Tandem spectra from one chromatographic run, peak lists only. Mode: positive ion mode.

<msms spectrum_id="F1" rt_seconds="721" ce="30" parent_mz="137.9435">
<moz>59.0319 66.0414 94.0535</moz>
<y>100 97 98</y>
</msms>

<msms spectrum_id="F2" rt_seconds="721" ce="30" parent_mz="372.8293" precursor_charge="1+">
<moz>176.8755</moz>
<y>100</y>
</msms>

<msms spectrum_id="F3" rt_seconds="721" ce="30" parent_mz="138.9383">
<moz>68.7747 79.3181 92.8228 95.7000 100.6061 104.5491 116.0067 132.6284</moz>
<y>90 82 81 97 82 85 90 100</y>
</msms>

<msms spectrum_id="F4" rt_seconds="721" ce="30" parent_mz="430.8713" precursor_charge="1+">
<moz>136.9404 234.9173</moz>
<y>100 5</y>
</msms>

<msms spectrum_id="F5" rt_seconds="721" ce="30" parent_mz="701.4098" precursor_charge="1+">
<moz>136.9407 195.8955 442.3846 701.4095</moz>
<y>14 14 15 100</y>
</msms>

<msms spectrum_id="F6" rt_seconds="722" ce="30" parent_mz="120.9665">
<moz>53.1990 56.4731 56.6310 67.8502 72.1535 77.5137 78.0534 83.8331 86.7050 95.6952 110.3958</moz>
<y>93 87 92 85 80 99 90 82 100 93 95</y>
</msms>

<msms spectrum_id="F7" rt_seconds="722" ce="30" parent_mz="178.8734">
<moz>178.8736 179.0640</moz>
<y>100 1</y>
</msms>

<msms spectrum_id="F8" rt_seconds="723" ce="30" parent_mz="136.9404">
<moz>53.6913 55.5622 57.9607 72.4841 77.2537 78.1826 82.7247 97.3053 107.2882</moz>
<y>97 100 97 95 100 96 96 90 98</y>
</msms>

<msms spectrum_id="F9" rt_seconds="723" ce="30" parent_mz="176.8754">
<moz>94.9300 176.8755</moz>
<y>1 100</y>
</msms>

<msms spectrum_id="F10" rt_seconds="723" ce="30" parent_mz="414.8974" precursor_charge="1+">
<moz>136.9404 218.9433</moz>
<y>100 6</y>
</msms>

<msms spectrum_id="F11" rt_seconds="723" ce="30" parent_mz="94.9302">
<moz>50.8948 51.9428 86.0085 94.9302</moz>
<y>1 1 1 100</y>
</msms>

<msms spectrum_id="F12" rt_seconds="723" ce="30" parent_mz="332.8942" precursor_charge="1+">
<moz>136.9404</moz>
<y>100</y>
</msms>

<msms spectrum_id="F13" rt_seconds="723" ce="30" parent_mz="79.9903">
<moz>53.0393 57.8065 69.3184 74.2395</moz>
<y>100 76 79 74</y>
</msms>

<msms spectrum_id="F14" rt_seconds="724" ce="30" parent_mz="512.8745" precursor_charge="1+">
<moz>136.9404 218.9433 234.9173</moz>
<y>100 11 9</y>
</msms>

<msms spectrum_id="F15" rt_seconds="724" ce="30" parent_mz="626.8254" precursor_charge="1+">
<moz>136.9404 234.9174</moz>
<y>100 59</y>
</msms>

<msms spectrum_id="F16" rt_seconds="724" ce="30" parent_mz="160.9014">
<moz>160.9016</moz>
<y>100</y>
</msms>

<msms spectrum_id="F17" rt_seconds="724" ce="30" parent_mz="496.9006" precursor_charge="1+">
<moz>136.9404 218.9435 234.9174</moz>
<y>100 13 5</y>
</msms>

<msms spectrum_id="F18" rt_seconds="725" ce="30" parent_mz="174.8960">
<moz>63.8533 64.8925 66.7958 80.4264 83.1766 83.6411 89.4224 95.6986 107.2878 152.5232 156.8857 174.8960</moz>
<y>6 6 6 7 6 5 7 6 9 8 24 100</y>
</msms>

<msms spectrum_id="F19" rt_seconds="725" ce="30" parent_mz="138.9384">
<moz>71.1826 99.8642 104.8506 106.8060 115.8910</moz>
<y>94 89 100 95 95</y>
</msms>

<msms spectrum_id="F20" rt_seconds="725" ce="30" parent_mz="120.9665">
<moz>50.3992 55.2197 57.7579 72.6763 91.3310 96.6782 101.6198 119.1189</moz>
<y>74 77 87 77 100 79 78 73</y>
</msms>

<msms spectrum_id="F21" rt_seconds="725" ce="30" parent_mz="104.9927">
<moz>60.0815 61.0849 72.0122 85.9503</moz>
<y>72 100 24 24</y>
</msms>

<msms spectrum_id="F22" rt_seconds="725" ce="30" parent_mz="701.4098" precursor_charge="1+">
<moz>83.9615 105.0434 160.9014 173.9135 176.8756 261.9702 273.8314 300.0919 701.4101</moz>
<y>16 16 21 16 34 15 17 20 100</y>
</msms>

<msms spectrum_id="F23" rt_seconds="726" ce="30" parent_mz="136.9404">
<moz>54.6172 56.9321 71.5956 71.7539 74.4039 78.5564 85.8943 104.4562 107.2884 120.8502</moz>
<y>84 90 88 94 100 92 87 83 85 95</y>
</msms>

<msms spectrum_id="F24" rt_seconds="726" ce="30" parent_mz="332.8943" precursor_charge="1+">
<moz>136.9404</moz>
<y>100</y>
</msms>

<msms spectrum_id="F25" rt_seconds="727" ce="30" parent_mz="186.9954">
<moz>104.9928</moz>
<y>100</y>
</msms>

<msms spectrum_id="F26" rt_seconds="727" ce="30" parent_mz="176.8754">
<moz>94.9302 176.8755</moz>
<y>3 100</y>
</msms>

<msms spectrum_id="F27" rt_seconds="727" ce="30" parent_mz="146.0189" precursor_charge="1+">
<moz>74.0821 78.9463 90.0855 121.1219</moz>
<y>100 78 70 98</y>
</msms>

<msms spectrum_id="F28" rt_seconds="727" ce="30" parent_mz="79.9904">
<moz>50.5229 51.9563 53.0393 77.2013</moz>
<y>72 77 100 71</y>
</msms>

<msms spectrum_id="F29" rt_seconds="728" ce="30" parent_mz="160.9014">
<moz>78.9564 160.9016</moz>
<y>2 100</y>
</msms>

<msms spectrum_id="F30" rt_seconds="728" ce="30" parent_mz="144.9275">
<moz>86.8683 92.8715 124.1056 144.9275</moz>
<y>8 6 6 100</y>
</msms>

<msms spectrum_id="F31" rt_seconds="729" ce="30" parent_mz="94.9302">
<moz>51.1271 56.4546 58.0855 59.8797 61.4829 69.2246 86.7997 94.9302</moz>
<y>2 3 3 3 3 3 3 100</y>
</msms>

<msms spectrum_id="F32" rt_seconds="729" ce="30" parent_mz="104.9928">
<moz>51.0661 72.9554 85.0756 93.8692</moz>
<y>86 99 97 100</y>
</msms>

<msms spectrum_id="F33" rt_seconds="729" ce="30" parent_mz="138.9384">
<moz>52.1416 54.2018 56.3177 57.9033 68.3023 79.7955 91.8721 114.8353 117.8096 119.2441</moz>
<y>81 78 75 77 76 78 100 90 93 84</y>
</msms>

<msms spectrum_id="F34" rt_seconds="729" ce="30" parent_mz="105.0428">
<moz>60.0815 61.0848 78.0802</moz>
<y>78 100 30</y>
</msms>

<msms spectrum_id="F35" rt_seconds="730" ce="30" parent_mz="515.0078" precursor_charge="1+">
<moz>104.9928 186.9956 268.9986</moz>
<y>49 100 19</y>
</msms>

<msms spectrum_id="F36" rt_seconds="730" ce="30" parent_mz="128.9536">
<moz>62.9825 83.0610 128.9538</moz>
<y>21 1 100</y>
</msms>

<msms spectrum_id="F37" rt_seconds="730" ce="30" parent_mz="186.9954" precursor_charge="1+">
<moz>104.9928</moz>
<y>100</y>
</msms>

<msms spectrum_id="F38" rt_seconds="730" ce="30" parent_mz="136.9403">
<moz>53.9383 62.4855 63.6307 73.1798 74.8138 85.2440 127.7295</moz>
<y>93 92 87 98 95 100 97</y>
</msms>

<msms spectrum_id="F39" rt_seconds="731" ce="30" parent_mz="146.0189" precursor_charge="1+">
<moz>51.4109 64.8574 67.2599 70.3330 77.6230 78.6089 87.0447 91.4798 100.2736 100.8814 122.5919</moz>
<y>28 28 34 30 32 28 100 38 33 29 30</y>
</msms>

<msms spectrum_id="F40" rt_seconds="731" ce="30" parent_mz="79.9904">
<moz>53.0394 54.4667 56.7633 58.8138 66.9044 73.0005 76.3561</moz>
<y>100 58 46 51 58 57 49</y>
</msms>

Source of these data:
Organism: Mus musculus
Acquired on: Thermo Q Exactive HF-X Orbitrap
Run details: treatment: fed (control); extract: acetonitrile/methanol/water 4/4/2; method: HILIC positive mode; genotype: wild type; material: Liver; chromatography: HILIC; Merck ZIC-HILIC (2.1x100 mm, 3.5 μm)
Study: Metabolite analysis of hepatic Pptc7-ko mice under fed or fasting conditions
